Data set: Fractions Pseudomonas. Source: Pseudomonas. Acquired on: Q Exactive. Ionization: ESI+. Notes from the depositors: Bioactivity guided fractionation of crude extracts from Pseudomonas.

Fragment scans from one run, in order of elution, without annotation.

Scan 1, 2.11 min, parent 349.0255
idx	m/z	abundance
1	198.033	46
2	238.010	35
3	261.027	48
4	263.043	139
5	266.043	32
6	277.058	87
7	279.037	98
8	280.004	168
9	281.055	39
10	282.019	107
11	289.058	250
12	303.036	160
13	305.019	27
14	306.008	43
15	316.046	35
16	321.028	415
17	323.046	46
18	349.025	999

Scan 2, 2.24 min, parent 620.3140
idx	m/z	abundance
1	160.034	136
2	370.172	18
3	455.273	421
4	483.268	70
5	505.250	23
6	620.314	999

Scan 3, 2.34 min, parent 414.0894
idx	m/z	abundance
1	349.025	481
2	367.036	999
3	369.032	245

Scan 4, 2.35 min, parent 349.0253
idx	m/z	abundance
1	280.002	83
2	289.058	272
3	303.040	186
4	321.031	293
5	349.026	999

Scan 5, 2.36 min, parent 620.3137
idx	m/z	abundance
1	160.035	192
2	370.170	29
3	455.273	410
4	483.266	54
5	620.313	999

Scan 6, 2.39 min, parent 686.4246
idx	m/z	abundance
1	84.081	239
2	126.054	47
3	181.134	71
4	183.149	137
5	247.283	44
6	250.014	41
7	263.138	825
8	360.192	999
9	360.768	43
10	686.434	285

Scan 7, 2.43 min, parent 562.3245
idx	m/z	abundance
1	104.024	19
2	158.034	25
3	171.076	22
4	284.162	24
5	348.188	90
6	403.233	29
7	415.268	207
8	461.272	219
9	500.320	144
10	506.797	24
11	562.322	999

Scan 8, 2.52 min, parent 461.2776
idx	m/z	abundance
1	138.053	49
2	154.084	53
3	233.126	39
4	251.136	175
5	318.214	89
6	348.191	41
7	364.221	407
8	389.019	62
9	461.275	999

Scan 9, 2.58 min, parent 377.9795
idx	m/z	abundance
1	289.009	999
2	293.003	44
3	300.001	43
4	307.019	149
5	320.999	136
6	333.988	173

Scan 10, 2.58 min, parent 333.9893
idx	m/z	abundance
1	289.009	999
2	294.942	44
3	299.999	46
4	307.020	223
5	320.998	224
6	333.990	549

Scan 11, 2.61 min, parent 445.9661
idx	m/z	abundance
1	168.009	999
2	231.943	257
3	299.939	71
4	445.966	138

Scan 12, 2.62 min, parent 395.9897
idx	m/z	abundance
1	289.009	999
2	293.004	72
3	307.020	150
4	321.000	122
5	333.989	450

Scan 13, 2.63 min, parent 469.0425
idx	m/z	abundance
1	289.009	999
2	293.004	86
3	300.001	86
4	301.009	48
5	307.019	155
6	320.999	121
7	333.989	993
8	352.001	92
9	377.980	133
10	395.989	255

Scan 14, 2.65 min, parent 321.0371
idx	m/z	abundance
1	219.988	999
2	277.047	60
3	321.035	131

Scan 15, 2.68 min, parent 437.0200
idx	m/z	abundance
1	289.009	999
2	300.001	65
3	307.018	123
4	320.999	143
5	333.989	717

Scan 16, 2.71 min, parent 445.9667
idx	m/z	abundance
1	168.009	999
2	231.943	232
3	299.938	64
4	445.965	152

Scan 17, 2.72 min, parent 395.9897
idx	m/z	abundance
1	289.009	999
2	300.001	43
3	307.019	149
4	320.999	140
5	333.989	415

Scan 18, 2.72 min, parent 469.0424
idx	m/z	abundance
1	289.009	836
2	293.004	69
3	300.001	68
4	301.009	50
5	307.019	150
6	320.999	130
7	333.989	999
8	352.001	85
9	377.979	150
10	395.989	252

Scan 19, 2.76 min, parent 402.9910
idx	m/z	abundance
1	287.980	999
2	298.996	133
3	301.012	313
4	340.989	274
5	402.990	273

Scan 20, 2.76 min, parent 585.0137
idx	m/z	abundance
1	206.027	48
2	274.992	44
3	276.930	46
4	277.939	80
5	289.009	786
6	293.004	79
7	294.942	69
8	295.950	88
9	298.993	45
10	300.001	51
11	301.009	117
12	307.019	126
13	320.999	113
14	333.989	574
15	378.987	999

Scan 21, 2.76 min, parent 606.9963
idx	m/z	abundance
1	168.009	203
2	200.014	209
3	229.017	429
4	400.968	999
5	606.997	57

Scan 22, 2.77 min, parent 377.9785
idx	m/z	abundance
1	289.009	999
2	301.009	45
3	307.019	161
4	320.999	130
5	333.989	178

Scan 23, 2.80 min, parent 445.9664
idx	m/z	abundance
1	168.009	999
2	231.943	292
3	299.938	55
4	445.967	167

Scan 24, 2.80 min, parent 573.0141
idx	m/z	abundance
1	178.032	160
2	276.930	46
3	289.009	999
4	293.003	64
5	294.941	117
6	300.001	80
7	301.009	61
8	307.019	134
9	320.998	121
10	333.988	771
11	351.999	41
12	377.978	65
13	395.991	47

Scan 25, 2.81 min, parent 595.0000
idx	m/z	abundance
1	168.009	137
2	217.017	197
3	317.997	42
4	400.968	999
5	475.961	43
6	518.996	48

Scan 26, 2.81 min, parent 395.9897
idx	m/z	abundance
1	289.009	999
2	293.003	52
3	300.001	48
4	307.019	173
5	320.998	92
6	333.988	507

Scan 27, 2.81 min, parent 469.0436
idx	m/z	abundance
1	274.993	63
2	289.009	999
3	293.004	69
4	300.000	75
5	301.009	52
6	307.018	180
7	320.999	138
8	333.989	974
9	351.999	71
10	377.977	133
11	395.989	244

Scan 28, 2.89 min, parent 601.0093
idx	m/z	abundance
1	274.994	40
2	276.931	103
3	289.009	999
4	293.003	76
5	294.941	216
6	300.000	53
7	301.009	63
8	307.019	144
9	320.999	112
10	333.989	830
11	377.979	61
12	481.950	125

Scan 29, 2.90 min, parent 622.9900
idx	m/z	abundance
1	168.009	131
2	216.009	122
3	245.012	77
4	400.968	999

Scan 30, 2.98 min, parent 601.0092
idx	m/z	abundance
1	276.930	107
2	289.009	999
3	293.004	56
4	294.941	189
5	299.999	65
6	301.008	46
7	307.020	153
8	320.998	114
9	333.988	794
10	377.979	47
11	395.990	42
12	481.950	105

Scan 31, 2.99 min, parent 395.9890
idx	m/z	abundance
1	134.027	76
2	141.070	41
3	289.009	999
4	300.001	77
5	307.020	150
6	320.997	141
7	333.989	423

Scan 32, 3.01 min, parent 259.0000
idx	m/z	abundance
1	177.021	40
2	205.016	266
3	223.027	63
4	240.993	999
5	259.003	178

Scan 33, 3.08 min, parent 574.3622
idx	m/z	abundance
1	198.085	19
2	207.775	19
3	215.140	24
4	229.156	42
5	230.157	25
6	251.137	91
7	318.215	79
8	364.221	209
9	460.289	23
10	461.273	458
11	507.816	20
12	574.358	999

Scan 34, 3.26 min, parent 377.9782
idx	m/z	abundance
1	289.009	999
2	293.004	45
3	300.001	44
4	301.009	44
5	307.020	160
6	320.999	163
7	330.035	42
8	333.989	194

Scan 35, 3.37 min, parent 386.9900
idx	m/z	abundance
1	217.993	65
2	285.964	95
3	287.980	115
4	298.996	185
5	301.012	93
6	301.941	184
7	303.957	741
8	309.015	60
9	311.962	73
10	313.978	145
11	317.938	131
12	324.994	148
13	327.028	290
14	343.005	999
15	386.995	597

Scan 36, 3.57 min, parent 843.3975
idx	m/z	abundance
1	385.786	18
2	527.298	46
3	603.328	128
4	771.417	250
5	843.400	999

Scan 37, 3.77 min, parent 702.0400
idx	m/z	abundance
1	102.037	280
2	128.053	207
3	146.027	690
4	190.032	303
5	191.040	132
6	219.058	192
7	223.012	215
8	224.019	95
9	247.089	795
10	289.008	999
11	293.003	93
12	301.008	97
13	307.019	159
14	320.998	120
15	325.067	613
16	333.988	783
17	377.978	146
18	378.986	303

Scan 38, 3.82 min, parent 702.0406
idx	m/z	abundance
1	102.037	252
2	128.053	215
3	146.027	696
4	190.032	286
5	191.039	126
6	219.059	152
7	223.012	179
8	224.020	112
9	247.090	756
10	289.008	999
11	300.000	97
12	301.007	110
13	307.019	174
14	320.999	141
15	325.067	584
16	333.988	715
17	377.979	121
18	378.986	254

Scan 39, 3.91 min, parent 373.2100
idx	m/z	abundance
1	88.039	161
2	90.017	94
3	134.027	181
4	135.031	99
5	136.023	999
6	137.026	252
7	183.047	60
8	184.050	88
9	185.042	424
10	186.046	369
11	268.144	70
12	269.136	222
13	270.140	686
14	373.205	147

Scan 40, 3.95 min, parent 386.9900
idx	m/z	abundance
1	266.247	43
2	284.257	86
3	285.964	134
4	287.980	214
5	298.996	250
6	301.012	139
7	301.941	214
8	303.957	950
9	309.018	43
10	311.962	107
11	313.977	165
12	317.937	161
13	324.994	130
14	327.027	367
15	343.005	999
16	386.995	707

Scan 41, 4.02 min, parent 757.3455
idx	m/z	abundance
1	141.070	47
2	166.078	76
3	179.085	56
4	181.101	999
5	195.117	120
6	223.112	52
7	241.122	78
8	277.114	277

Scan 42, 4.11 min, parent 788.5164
idx	m/z	abundance
1	86.096	441
2	98.060	156
3	126.055	165
4	183.149	858
5	195.112	86
6	211.144	790
7	215.139	43
8	233.149	60
9	249.184	72
10	308.196	183
11	312.190	101
12	330.202	314
13	393.287	48
14	421.280	115
15	427.255	999
16	540.338	802

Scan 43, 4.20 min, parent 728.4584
idx	m/z	abundance
1	86.096	88
2	116.071	44
3	127.086	79
4	155.081	734
5	183.149	884
6	211.144	141
7	240.170	162
8	249.185	99
9	252.133	267
10	337.223	807
11	365.218	848
12	480.281	999

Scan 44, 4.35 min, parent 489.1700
idx	m/z	abundance
1	250.006	49
2	289.029	54
3	317.061	62
4	367.120	191
5	392.129	53
6	403.097	477
7	435.183	342
8	471.160	999
9	489.172	100

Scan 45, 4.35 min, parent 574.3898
idx	m/z	abundance
1	126.055	47
2	143.085	48
3	159.081	52
4	195.113	57
5	229.154	698
6	249.185	208
7	326.207	999

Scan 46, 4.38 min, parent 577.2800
idx	m/z	abundance
1	183.149	86
2	222.185	77
3	273.185	115
4	297.109	458
5	299.125	999
6	301.140	358
7	577.277	788

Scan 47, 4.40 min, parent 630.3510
idx	m/z	abundance
1	138.052	43
2	188.068	170
3	217.095	64
4	235.105	124
5	382.174	999

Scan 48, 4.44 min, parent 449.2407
idx	m/z	abundance
1	120.044	125
2	150.040	50
3	178.032	257
4	206.027	101
5	206.102	274
6	207.013	23
7	208.042	295
8	222.022	26
9	223.026	20
10	224.037	111
11	226.053	370
12	239.201	22
13	242.048	184
14	313.167	23
15	357.158	20
16	431.002	122
17	449.240	999

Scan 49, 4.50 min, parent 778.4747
idx	m/z	abundance
1	120.081	62
2	127.086	144
3	155.081	189
4	229.154	999
5	302.149	65
6	376.223	58
7	530.296	141

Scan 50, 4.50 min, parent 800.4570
idx	m/z	abundance
1	296.136	59
2	342.142	140
3	439.195	417
4	552.278	999

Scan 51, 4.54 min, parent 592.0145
idx	m/z	abundance
1	94.065	60
2	100.021	190
3	128.053	165
4	146.027	126
5	343.005	58
6	358.997	64
7	361.012	61
8	389.008	62
9	405.000	98
10	428.982	101
11	444.962	81
12	474.989	999
13	488.022	61
14	490.966	195
15	592.014	528

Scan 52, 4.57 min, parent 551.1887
idx	m/z	abundance
1	175.087	78
2	187.086	999
3	303.046	42
4	487.297	116
5	551.187	221

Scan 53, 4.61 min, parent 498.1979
idx	m/z	abundance
1	120.044	51
2	155.085	46
3	178.032	999
4	179.085	46
5	181.101	102
6	190.032	46
7	206.027	622
8	220.043	45
9	231.116	41
10	238.053	81
11	412.136	46
12	430.147	97
13	448.157	329

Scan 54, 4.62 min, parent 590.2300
idx	m/z	abundance
1	94.065	53
2	128.053	297
3	137.071	100
4	146.027	50
5	172.042	279
6	173.071	999
7	175.087	62
8	203.105	41
9	590.238	123

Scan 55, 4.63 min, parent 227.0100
idx	m/z	abundance
1	156.068	598
2	164.026	104
3	191.037	999
4	192.044	366
5	227.013	494

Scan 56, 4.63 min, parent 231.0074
idx	m/z	abundance
1	156.068	543
2	166.023	90
3	193.034	999
4	194.041	330
5	231.007	519

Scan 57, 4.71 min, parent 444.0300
idx	m/z	abundance
1	178.032	67
2	190.032	135
3	208.043	49
4	248.998	96
5	263.013	133
6	266.000	370
7	271.008	72
8	278.025	58
9	280.970	999
10	290.024	59
11	297.000	58
12	324.012	248
13	426.022	236
14	426.211	54
15	444.033	204

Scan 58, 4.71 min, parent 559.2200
idx	m/z	abundance
1	120.044	49
2	137.005	48
3	190.032	229
4	201.090	77
5	272.177	119
6	288.195	55
7	299.126	51
8	301.141	57
9	325.068	62
10	424.193	999

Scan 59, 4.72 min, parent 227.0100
idx	m/z	abundance
1	156.068	568
2	164.026	89
3	191.037	999
4	192.045	329
5	227.014	488

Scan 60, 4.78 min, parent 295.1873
idx	m/z	abundance
1	130.032	43
2	142.032	28
3	190.032	34
4	236.997	31
5	252.992	87
6	254.211	260
7	295.187	999

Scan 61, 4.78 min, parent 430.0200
idx	m/z	abundance
1	178.032	318
2	231.032	43
3	247.009	116
4	252.992	236
5	275.003	86
6	351.035	45
7	366.046	143
8	394.040	999
9	430.017	52

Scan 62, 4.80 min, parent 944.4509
idx	m/z	abundance
1	259.056	48
2	305.147	241
3	402.200	999
4	461.273	76
5	509.245	49
6	586.444	45
7	606.301	519
8	680.232	47
9	700.304	255
10	701.315	992

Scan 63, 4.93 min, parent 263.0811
idx	m/z	abundance
1	167.060	77
2	185.071	999
3	189.021	198
4	190.029	607
5	191.018	97
6	191.037	58
7	192.026	287
8	197.987	501
9	199.984	992
10	213.066	508
11	224.998	281
12	226.006	225
13	226.995	551
14	228.003	482
15	263.081	616

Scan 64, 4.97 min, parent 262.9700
idx	m/z	abundance
1	185.071	233
2	189.021	188
3	190.029	622
4	191.018	92
5	191.037	48
6	192.026	276
7	197.987	458
8	199.984	935
9	213.066	104
10	224.998	287
11	226.006	219
12	226.995	580
13	228.003	404
14	262.971	999

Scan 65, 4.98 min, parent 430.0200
idx	m/z	abundance
1	176.016	138
2	178.032	79
3	222.022	999
4	412.006	283

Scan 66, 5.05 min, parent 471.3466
idx	m/z	abundance
1	86.096	132
2	123.044	76
3	153.091	55
4	165.091	881
5	189.123	64
6	207.138	108
7	219.065	99
8	235.169	96
9	236.176	63
10	238.216	66
11	261.112	186
12	303.158	242
13	313.248	50
14	345.206	137
15	387.252	341
16	426.332	101
17	429.298	68
18	471.346	999

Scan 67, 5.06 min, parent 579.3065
idx	m/z	abundance
1	163.075	59
2	247.168	42
3	252.003	36
4	273.123	66
5	283.107	70
6	284.116	29
7	319.128	147
8	323.058	27
9	325.056	25
10	333.145	25
11	343.129	392
12	360.024	49
13	403.079	195
14	421.091	34
15	519.288	37
16	562.282	24
17	579.306	999

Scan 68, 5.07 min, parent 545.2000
idx	m/z	abundance
1	222.022	116
2	250.005	102
3	263.013	336
4	283.130	43
5	291.044	43
6	347.107	170
7	443.977	53
8	465.229	155
9	501.206	999
10	501.264	312
11	545.198	48

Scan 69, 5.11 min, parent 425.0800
idx	m/z	abundance
1	131.049	15
2	289.052	55
3	291.049	31
4	324.021	309
5	325.030	27
6	326.018	379
7	365.041	27
8	379.061	17
9	381.075	15
10	407.065	89
11	425.076	999

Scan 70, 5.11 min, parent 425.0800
idx	m/z	abundance
1	131.049	42
2	190.032	22
3	289.052	54
4	291.050	24
5	324.021	275
6	325.028	29
7	326.018	350
8	365.045	25
9	379.066	17
10	381.075	18
11	407.067	95
12	425.076	999

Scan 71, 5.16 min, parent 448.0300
idx	m/z	abundance
1	120.044	72
2	178.032	163
3	190.032	999
4	208.042	132
5	394.041	201
6	430.017	61

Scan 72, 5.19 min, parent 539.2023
idx	m/z	abundance
1	100.021	999
2	180.047	145
3	190.031	92
4	279.062	324

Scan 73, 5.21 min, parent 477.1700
idx	m/z	abundance
1	165.091	211
2	176.070	71
3	178.032	679
4	179.037	539
5	180.043	190
6	181.101	112
7	204.102	79
8	205.016	93
9	205.111	104
10	218.118	174
11	237.185	79
12	240.992	132
13	246.149	157
14	249.184	85
15	260.164	92
16	275.187	682
17	424.167	999
18	441.193	578

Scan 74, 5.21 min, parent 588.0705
idx	m/z	abundance
1	114.967	44
2	137.005	64
3	141.070	83
4	163.021	88
5	190.032	116
6	208.042	129
7	222.022	76
8	223.025	44
9	234.004	999
10	261.999	118
11	263.082	50
12	266.105	58
13	281.091	171
14	282.057	239
15	309.068	223
16	327.080	212
17	381.036	85
18	588.069	94
